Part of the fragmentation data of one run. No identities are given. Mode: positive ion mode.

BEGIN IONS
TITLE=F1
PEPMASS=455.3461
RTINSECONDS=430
455.341 909
450.310 193
449.809 319
449.310 656
448.337 223
447.829 217
447.327 975
446.830 999
439.327 162
435.359 223
434.714 138
432.954 150
391.338 138
352.749 156
349.709 138
349.196 175
348.208 138
340.208 433
337.105 199
295.695 156
285.278 144
252.156 187
221.132 205
217.080 144
199.130 162
141.114 150
133.087 211
111.119 180
END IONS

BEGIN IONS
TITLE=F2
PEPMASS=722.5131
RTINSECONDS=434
722.511 999
720.575 105
719.563 108
718.558 241
696.648 77
674.442 87
567.019 77
548.962 84
535.320 91
525.307 77
416.253 84
365.142 129
326.229 84
305.869 80
284.138 77
283.262 115
283.180 101
267.833 105
245.149 101
243.150 80
208.134 80
200.134 87
177.110 213
175.135 77
166.124 73
133.085 119
127.066 73
124.083 84
END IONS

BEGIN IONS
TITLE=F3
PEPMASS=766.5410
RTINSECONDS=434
766.539 999
763.595 90
763.205 161
762.587 258
745.426 129
650.353 122
569.307 129
549.354 148
477.225 129
421.355 122
407.288 148
392.251 148
373.278 135
326.807 129
287.169 187
283.267 251
245.133 129
225.139 135
209.079 148
180.122 129
175.131 122
168.101 129
166.135 161
119.085 180
117.091 148
114.085 129
END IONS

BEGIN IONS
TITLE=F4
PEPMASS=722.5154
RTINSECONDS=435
722.510 999
719.573 117
718.552 192
681.421 92
628.849 78
556.990 85
498.754 75
480.711 75
455.290 75
402.205 75
375.714 78
365.133 92
360.227 92
308.686 85
304.998 85
300.700 82
271.169 78
233.159 75
212.138 78
190.116 89
177.109 245
175.128 75
175.093 85
157.122 100
137.102 85
128.083 82
124.081 89
117.096 82
END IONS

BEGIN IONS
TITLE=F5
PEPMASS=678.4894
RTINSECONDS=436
678.485 999
675.528 107
674.523 67
667.455 80
597.117 77
505.315 73
481.260 63
450.525 70
424.188 70
387.083 67
373.248 73
367.238 87
367.139 127
365.137 377
361.236 70
339.190 97
337.193 63
337.102 267
281.697 73
279.821 77
260.120 63
215.142 73
204.153 80
190.119 80
163.094 87
139.053 67
128.086 70
107.050 87
END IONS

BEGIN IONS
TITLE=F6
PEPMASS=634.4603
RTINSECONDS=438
634.458 999
632.914 186
632.649 106
632.520 85
631.515 85
631.384 112
589.827 101
547.334 106
471.269 90
383.181 122
376.979 101
361.776 101
351.254 138
340.124 117
327.203 101
316.213 122
311.291 154
283.177 106
266.164 112
261.713 101
259.188 101
177.111 218
176.134 101
161.117 117
156.107 106
142.053 223
139.074 101
135.096 112
END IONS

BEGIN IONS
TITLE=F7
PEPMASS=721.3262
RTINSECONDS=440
634.931 439
465.240 419
448.312 439
395.799 540
391.877 419
389.896 600
371.146 419
365.133 879
337.102 500
333.157 439
327.196 459
314.684 540
297.125 419
244.163 479
233.184 419
215.169 500
204.155 439
202.107 479
190.116 439
177.085 439
175.127 459
157.120 999
155.098 560
146.115 659
117.090 819
115.109 459
115.077 419
105.031 560
END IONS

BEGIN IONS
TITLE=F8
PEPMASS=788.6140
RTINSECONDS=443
788.611 999
786.884 88
515.259 56
481.374 80
450.294 88
423.325 76
405.353 80
395.313 84
360.250 76
347.284 80
335.270 76
331.251 100
309.228 96
291.214 92
290.233 76
289.233 201
256.153 80
248.184 100
231.200 84
191.157 80
184.892 88
173.151 325
117.095 80
115.109 152
END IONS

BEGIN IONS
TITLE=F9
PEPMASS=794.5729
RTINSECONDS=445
794.566 999
792.516 87
791.609 119
761.795 87
679.468 69
570.424 87
563.706 87
507.100 110
506.344 64
505.713 119
505.340 69
434.267 87
407.289 64
374.748 110
283.264 69
275.211 87
265.169 105
255.164 87
221.136 105
184.115 96
177.112 105
155.073 124
135.103 92
END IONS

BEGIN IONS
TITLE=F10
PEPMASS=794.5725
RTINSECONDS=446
794.566 999
792.353 109
790.615 61
679.466 133
559.283 113
534.521 105
512.334 81
485.338 77
365.125 73
330.242 105
311.291 73
283.261 235
226.154 93
217.074 101
215.143 85
179.070 85
177.114 93
174.153 81
173.155 109
END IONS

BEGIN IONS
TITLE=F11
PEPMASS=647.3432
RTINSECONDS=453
647.338 999
549.344 49
527.398 147
442.760 47
419.805 56
407.302 52
397.018 47
365.141 61
347.236 49
338.092 47
337.101 128
287.152 71
257.127 54
244.154 56
239.138 47
239.082 44
234.177 49
206.134 59
205.113 64
195.056 44
175.117 54
157.129 61
155.092 61
151.032 49
149.018 64
133.083 56
118.097 52
101.061 47
END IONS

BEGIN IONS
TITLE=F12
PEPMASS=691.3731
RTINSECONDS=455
691.370 999
688.559 143
681.471 104
611.463 107
589.429 120
572.410 136
571.417 198
555.336 84
533.474 94
519.940 71
454.302 88
438.000 94
401.022 75
372.254 78
360.934 78
347.246 88
315.185 104
283.116 68
264.176 81
254.139 81
221.141 136
215.145 78
210.121 91
177.108 136
175.096 94
124.076 71
119.081 71
115.076 110
END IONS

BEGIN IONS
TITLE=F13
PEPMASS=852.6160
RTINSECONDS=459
852.607 999
850.629 33
850.070 51
848.662 82
848.297 45
838.021 39
833.779 41
832.635 37
831.639 39
810.424 39
682.194 39
583.379 41
543.855 43
433.000 49
366.115 43
342.257 47
330.191 41
314.938 41
289.234 39
273.153 43
242.845 41
231.194 39
187.088 47
173.152 45
136.073 41
133.081 43
122.065 53
115.111 39
END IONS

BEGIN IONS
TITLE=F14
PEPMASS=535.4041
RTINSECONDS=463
535.397 999
533.887 81
529.858 158
529.365 267
529.294 89
528.395 81
527.907 85
527.858 89
527.390 453
526.881 230
518.368 77
517.468 105
514.961 89
512.343 89
464.885 93
453.992 97
441.302 81
414.758 117
407.815 85
406.747 109
388.288 81
371.004 129
366.165 81
366.130 81
261.134 97
199.125 85
END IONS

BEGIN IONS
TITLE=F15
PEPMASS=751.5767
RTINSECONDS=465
751.569 999
747.154 102
744.260 90
641.924 90
572.815 78
523.396 78
496.359 90
493.365 82
481.871 98
422.344 78
392.279 78
388.806 78
387.106 90
385.184 90
365.121 111
349.256 94
338.103 131
327.214 82
326.021 82
307.255 78
289.238 127
234.187 86
231.193 111
186.116 98
173.153 160
166.090 82
117.092 282
107.965 98
END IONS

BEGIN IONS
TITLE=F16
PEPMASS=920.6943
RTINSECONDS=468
920.686 862
808.004 213
790.066 282
789.992 828
769.994 341
678.969 196
677.970 999
675.995 230
657.948 299
655.983 580
584.975 205
565.958 683
515.024 205
494.960 205
453.949 282
451.951 290
431.950 205
411.943 273
341.939 359
321.927 580
307.203 196
247.932 324
236.960 265
229.918 282
166.953 188
146.912 205
107.967 265
106.967 205
END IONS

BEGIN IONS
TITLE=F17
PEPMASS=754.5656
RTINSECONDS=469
754.555 580
752.572 544
752.075 999
751.983 79
751.574 849
750.623 104
737.777 86
719.077 79
618.497 93
563.376 79
559.396 79
513.874 79
465.919 79
429.291 79
365.826 97
291.212 86
241.212 79
233.163 82
231.198 100
221.136 79
203.160 115
189.150 82
175.130 107
173.154 204
173.118 82
117.089 147
115.110 261
102.071 82
END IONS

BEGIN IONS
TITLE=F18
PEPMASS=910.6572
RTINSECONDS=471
910.646 999
908.690 61
907.765 35
907.706 76
906.700 160
905.711 33
837.158 48
545.363 51
303.790 48
290.240 51
289.238 48
252.216 56
231.191 46
204.056 53
173.150 46
160.142 56
115.111 84
END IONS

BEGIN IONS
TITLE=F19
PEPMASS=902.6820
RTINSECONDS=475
902.674 999
901.147 282
887.661 423
886.717 179
885.643 320
593.792 243
510.045 243
480.252 243
462.256 243
427.396 269
377.207 307
375.190 320
348.283 282
331.877 307
289.237 435
235.173 295
233.162 256
231.197 500
224.971 243
220.937 243
173.152 487
160.144 256
148.981 307
133.089 307
END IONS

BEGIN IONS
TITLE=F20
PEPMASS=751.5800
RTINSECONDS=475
751.569 999
743.550 68
743.062 87
739.829 63
566.366 63
435.274 56
429.282 61
370.269 63
357.286 61
337.099 80
289.227 59
233.174 80
231.190 72
192.942 63
175.133 54
174.160 59
173.151 140
173.112 59
159.139 51
134.118 54
115.111 220
END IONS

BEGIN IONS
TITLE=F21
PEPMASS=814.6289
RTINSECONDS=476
814.629 999
799.614 55
798.599 93
797.590 68
592.136 102
566.673 80
532.132 144
504.769 89
412.815 85
353.217 76
343.044 89
339.325 72
337.103 144
320.224 85
270.714 114
221.139 89
184.884 80
175.132 76
175.043 85
147.966 89
135.116 119
133.086 85
END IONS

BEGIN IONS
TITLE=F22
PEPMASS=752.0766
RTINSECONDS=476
752.072 999
743.062 34
733.832 43
716.114 34
651.970 38
418.722 34
385.769 36
365.137 52
349.746 38
348.757 43
335.188 41
291.219 39
289.240 51
252.196 34
233.179 44
231.211 36
186.094 46
185.138 49
175.131 59
173.150 159
167.140 36
133.084 38
118.056 38
117.090 110
115.110 97
115.074 41
END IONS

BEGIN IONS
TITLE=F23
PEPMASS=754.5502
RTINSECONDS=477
754.548 586
752.908 30
752.574 503
752.075 827
751.926 30
751.571 999
744.065 34
743.558 63
743.057 44
606.724 30
485.363 53
387.266 47
377.898 32
365.789 30
365.124 36
347.281 45
338.106 40
269.720 54
233.178 50
181.898 32
175.129 36
173.153 157
117.088 71
116.112 57
115.113 66
END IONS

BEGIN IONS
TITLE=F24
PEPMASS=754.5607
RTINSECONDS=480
754.551 396
752.576 360
752.073 999
751.816 32
751.572 760
751.039 35
628.739 31
618.971 33
445.534 39
429.281 32
369.263 40
365.140 32
341.886 32
301.221 32
298.738 35
291.214 53
272.205 31
269.731 33
233.196 33
233.171 68
175.131 52
173.152 138
117.092 100
116.112 33
115.113 73
END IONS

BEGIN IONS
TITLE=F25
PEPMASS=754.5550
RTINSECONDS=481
754.549 718
752.574 373
752.479 34
752.269 40
752.072 832
751.718 37
751.575 999
751.374 40
746.042 35
744.051 78
743.552 51
743.057 40
709.926 37
563.574 46
525.281 48
503.342 38
453.332 52
369.249 34
349.286 34
328.262 63
298.732 35
270.219 37
175.132 72
174.155 97
173.153 125
117.089 88
115.112 106
102.067 37
END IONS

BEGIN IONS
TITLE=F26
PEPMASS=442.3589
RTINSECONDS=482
442.359 999
440.497 151
423.332 202
378.861 202
327.829 212
312.315 272
END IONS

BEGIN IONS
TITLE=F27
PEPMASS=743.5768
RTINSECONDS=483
740.478 309
573.300 535
568.929 285
485.320 333
475.834 285
463.377 392
444.825 285
426.308 333
405.322 321
366.773 297
356.791 297
347.277 333
327.763 511
299.237 511
294.240 285
291.219 357
289.229 392
272.196 500
270.223 285
269.715 571
261.706 309
231.193 642
177.109 273
175.130 309
173.152 999
140.030 273
116.114 285
115.073 273
END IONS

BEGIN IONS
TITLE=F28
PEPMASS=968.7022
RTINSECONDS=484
968.693 999
966.979 17
966.748 81
965.746 95
965.097 24
964.746 237
963.724 58
963.120 18
961.713 22
948.698 22
947.722 38
942.282 26
897.494 27
868.610 24
820.030 26
573.281 36
389.248 35
365.127 26
314.014 29
289.225 24
234.177 32
231.190 29
175.162 40
173.150 58
END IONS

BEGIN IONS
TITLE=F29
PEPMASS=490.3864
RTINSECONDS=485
490.384 473
485.354 118
484.849 490
484.348 802
482.880 419
482.369 739
481.870 999
429.277 153
359.254 123
347.279 170
330.232 137
301.222 115
298.739 194
289.234 170
272.696 120
270.219 148
269.720 120
243.175 227
233.170 167
231.195 279
214.151 329
203.165 126
185.134 219
175.131 244
174.156 235
173.151 679
117.090 263
115.110 424
END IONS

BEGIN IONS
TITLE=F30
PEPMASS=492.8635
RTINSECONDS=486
492.861 999
490.888 147
490.378 405
485.854 137
485.352 131
484.851 358
484.350 482
483.379 191
482.873 137
482.368 587
481.868 568
337.100 96
330.239 140
327.765 118
302.202 102
301.214 140
298.741 211
289.232 109
270.219 118
269.722 134
243.176 118
233.173 144
231.197 274
214.153 195
185.130 118
173.151 479
117.092 243
115.111 223
END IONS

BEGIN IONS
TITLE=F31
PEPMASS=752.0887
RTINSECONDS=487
744.570 160
743.572 132
743.065 267
482.370 141
385.805 204
356.782 195
330.239 251
328.258 248
327.759 292
301.215 201
299.236 201
298.739 380
289.239 154
272.194 157
270.223 176
269.717 716
243.177 229
241.199 214
233.174 352
232.195 179
231.194 544
214.153 396
185.134 204
175.131 264
173.152 999
133.086 138
117.090 289
115.111 305
END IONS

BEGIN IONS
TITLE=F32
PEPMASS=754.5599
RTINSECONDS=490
754.555 846
752.719 70
752.577 786
752.071 925
751.771 48
751.573 999
745.752 46
744.052 60
743.564 141
743.053 117
669.937 58
612.449 44
587.738 46
369.254 66
348.769 54
343.760 58
311.217 58
269.724 84
233.172 48
231.195 103
195.141 54
174.158 90
173.153 239
155.098 52
117.092 125
115.112 119
END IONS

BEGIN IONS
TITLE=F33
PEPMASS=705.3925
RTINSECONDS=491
705.382 999
703.524 70
654.619 56
625.490 78
586.442 118
585.428 185
576.399 59
515.412 56
391.747 59
389.256 56
376.211 59
367.150 53
365.136 185
364.037 53
327.984 70
322.245 67
272.211 59
269.717 70
250.212 53
243.940 53
241.110 56
200.122 53
195.048 59
177.104 67
155.182 64
151.032 56
146.108 70
142.938 59
END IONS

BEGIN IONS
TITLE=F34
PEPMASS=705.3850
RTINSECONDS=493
705.381 999
662.701 59
626.498 59
625.489 115
605.438 68
586.451 89
585.430 127
581.460 112
543.382 56
537.383 65
393.741 56
390.308 68
365.136 275
348.264 56
337.104 86
330.740 80
313.215 68
307.893 62
282.091 65
254.142 74
233.173 71
226.860 68
221.147 80
195.058 65
163.071 59
142.937 118
124.992 56
118.095 56
END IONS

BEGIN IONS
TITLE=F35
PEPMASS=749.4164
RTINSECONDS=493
749.405 999
743.566 71
743.043 111
670.503 71
630.465 97
629.463 200
554.304 66
530.704 71
463.358 74
443.823 66
406.306 66
405.322 87
328.258 66
301.210 69
299.242 119
298.741 232
289.238 158
285.843 63
269.716 132
243.173 66
233.172 76
231.196 108
214.155 66
213.797 95
185.128 79
173.153 227
117.088 140
115.111 103
END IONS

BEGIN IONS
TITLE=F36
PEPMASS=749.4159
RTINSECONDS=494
743.565 279
743.055 512
648.488 229
630.471 190
629.460 478
521.403 199
465.346 152
424.328 178
405.325 250
349.257 207
347.284 190
299.241 364
298.738 300
290.224 152
289.230 415
272.700 161
272.191 186
270.718 190
270.215 199
269.714 449
243.174 284
233.174 224
231.193 648
214.157 275
175.129 224
173.152 999
117.090 250
115.111 288
END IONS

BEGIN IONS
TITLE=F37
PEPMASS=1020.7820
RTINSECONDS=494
1020.778 999
1003.752 47
949.758 69
881.493 77
793.448 47
483.355 69
405.312 69
388.934 84
365.289 95
365.144 66
350.129 69
347.270 69
337.098 95
231.198 84
201.107 77
174.162 55
173.157 175
END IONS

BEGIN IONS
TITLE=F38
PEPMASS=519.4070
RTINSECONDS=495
519.403 580
514.379 66
513.870 137
513.367 307
512.405 112
511.896 132
511.392 342
510.893 999
504.715 74
441.352 66
424.839 74
333.791 68
328.250 61
327.759 61
316.057 66
301.717 68
289.233 79
272.703 114
270.225 107
269.718 114
234.177 61
233.168 109
231.192 170
174.153 63
173.153 418
117.089 86
115.110 91
107.962 86
END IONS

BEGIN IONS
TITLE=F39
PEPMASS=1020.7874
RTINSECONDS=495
1020.775 999
1005.758 17
1004.773 17
1003.757 32
1000.589 32
882.478 23
817.428 25
793.462 29
750.414 21
746.027 25
670.368 32
616.498 28
570.755 27
421.170 27
403.237 28
347.282 27
329.115 25
289.235 32
249.193 34
233.170 35
232.197 29
231.197 27
175.134 32
174.159 34
173.151 54
148.964 32
117.089 20
115.115 28
END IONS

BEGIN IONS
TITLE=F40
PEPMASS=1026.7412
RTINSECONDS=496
1026.731 999
1024.782 69
1023.790 145
1023.422 30
1022.779 241
1021.774 71
975.679 35
973.686 33
802.429 30
795.533 36
718.499 31
487.174 30
428.008 31
365.129 35
324.980 35
289.235 60
233.171 30
215.151 35
213.015 33
175.135 31
173.154 27
123.945 35
115.109 30
END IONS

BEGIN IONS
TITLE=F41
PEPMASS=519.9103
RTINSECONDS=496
519.907 375
513.868 357
513.366 484
511.895 218
511.391 702
510.890 999
405.316 54
385.799 100
367.268 64
359.255 85
347.280 70
328.258 100
299.236 54
298.742 145
291.209 54
289.236 65
272.197 101
270.219 68
269.715 151
243.171 139
233.174 210
232.188 68
231.194 179
214.156 100
175.131 65
173.153 259
117.090 109
115.111 135
END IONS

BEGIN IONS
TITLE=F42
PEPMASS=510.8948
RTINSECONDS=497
510.889 577
463.360 134
427.314 134
425.315 94
405.316 134
366.299 97
347.280 97
328.263 91
327.762 176
301.217 128
299.240 200
289.238 121
272.193 182
270.219 137
269.719 249
251.183 167
243.176 216
241.201 191
233.175 188
232.194 100
231.196 219
214.152 528
185.131 146
175.129 188
174.156 112
173.151 999
117.089 106
115.112 316
END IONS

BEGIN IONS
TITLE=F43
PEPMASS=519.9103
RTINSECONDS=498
519.906 510
514.374 77
513.870 277
513.369 477
512.397 76
511.892 247
511.393 857
510.890 999
405.318 100
347.278 91
327.758 65
301.219 73
298.740 115
289.234 90
273.193 68
272.196 81
270.220 81
269.717 228
243.174 246
241.198 68
233.173 174
231.193 239
214.155 107
175.134 127
174.158 69
173.153 414
117.088 79
115.110 353
END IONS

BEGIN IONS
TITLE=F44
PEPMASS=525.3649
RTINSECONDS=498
525.362 446
523.389 281
522.884 845
522.385 999
521.883 639
521.564 76
514.880 275
514.379 168
514.297 92
513.871 332
513.368 155
512.302 82
507.301 76
503.366 79
330.733 85
330.236 130
320.865 76
311.217 108
301.211 76
243.171 142
231.194 89
214.154 76
185.132 92
173.150 136
115.108 79
END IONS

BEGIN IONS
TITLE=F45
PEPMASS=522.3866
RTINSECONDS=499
522.385 999
520.412 190
519.905 369
519.407 386
514.375 152
513.869 505
513.369 556
512.390 139
511.894 113
511.389 391
510.888 564
405.325 80
347.283 126
330.732 77
330.239 77
298.737 80
289.243 90
272.195 95
269.717 128
243.174 168
232.196 118
231.193 272
214.154 118
175.135 80
174.158 83
173.152 335
117.090 208
115.111 227
END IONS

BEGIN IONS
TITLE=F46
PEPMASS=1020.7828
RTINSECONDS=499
1020.776 999
1005.736 24
1004.748 19
1003.752 24
946.031 21
934.862 17
659.455 18
581.421 26
551.397 18
532.747 20
477.355 21
410.738 19
347.284 39
333.959 19
289.237 48
269.864 17
250.207 21
245.171 16
232.152 16
231.191 38
219.954 19
173.154 73
159.140 22
117.092 43
116.114 22
115.113 18
109.075 21
101.060 21
END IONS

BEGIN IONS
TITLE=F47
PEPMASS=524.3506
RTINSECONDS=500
522.378 487
522.309 74
522.045 68
521.881 999
520.874 68
518.886 68
514.371 182
513.870 154
513.370 219
512.563 86
508.412 74
447.303 71
396.927 74
381.323 80
371.242 71
369.249 99
330.737 92
328.773 86
302.191 83
301.216 126
265.162 65
243.174 133
231.196 83
225.103 68
214.154 120
185.133 71
117.092 74
116.112 108
END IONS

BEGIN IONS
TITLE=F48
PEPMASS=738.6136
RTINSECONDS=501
736.539 81
722.574 221
721.583 116
506.406 102
505.413 74
482.870 77
457.349 74
436.366 91
417.816 81
398.410 77
396.206 74
337.102 84
319.743 95
291.230 74
290.240 102
289.234 508
251.030 77
231.199 74
226.953 95
217.177 309
215.136 88
212.172 102
203.165 77
186.882 74
175.127 74
146.122 77
145.121 999
117.095 105
END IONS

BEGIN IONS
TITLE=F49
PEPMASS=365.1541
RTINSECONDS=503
325.181 512
244.113 564
243.094 999
107.963 589
END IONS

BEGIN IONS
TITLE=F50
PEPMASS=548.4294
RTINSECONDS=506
548.426 999
542.898 186
542.389 244
540.916 215
540.414 292
539.912 620
539.390 77
522.423 80
389.268 77
357.760 74
347.275 96
338.110 93
328.759 74
328.263 141
327.762 109
301.715 77
298.736 138
293.889 77
289.240 157
270.711 100
269.723 145
233.172 170
233.080 77
231.195 276
173.155 109
118.090 77
115.109 167
115.077 84
END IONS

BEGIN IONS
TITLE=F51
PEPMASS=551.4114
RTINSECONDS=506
551.406 999
549.431 358
548.933 421
548.425 833
543.390 264
542.893 358
542.391 558
541.413 152
540.917 656
540.419 451
539.911 783
518.332 122
512.370 142
494.372 118
389.244 127
356.779 127
328.301 122
298.732 118
272.200 132
270.215 122
269.713 211
233.168 122
231.197 162
227.085 113
175.126 127
173.151 416
117.087 113
115.111 294
END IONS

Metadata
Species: Homo sapiens
Mass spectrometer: maXis
Study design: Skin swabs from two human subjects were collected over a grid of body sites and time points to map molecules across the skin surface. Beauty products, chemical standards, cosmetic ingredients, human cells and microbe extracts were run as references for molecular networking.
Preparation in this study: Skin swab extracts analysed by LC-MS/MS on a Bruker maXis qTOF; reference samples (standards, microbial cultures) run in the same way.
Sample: material: skin swab
Project: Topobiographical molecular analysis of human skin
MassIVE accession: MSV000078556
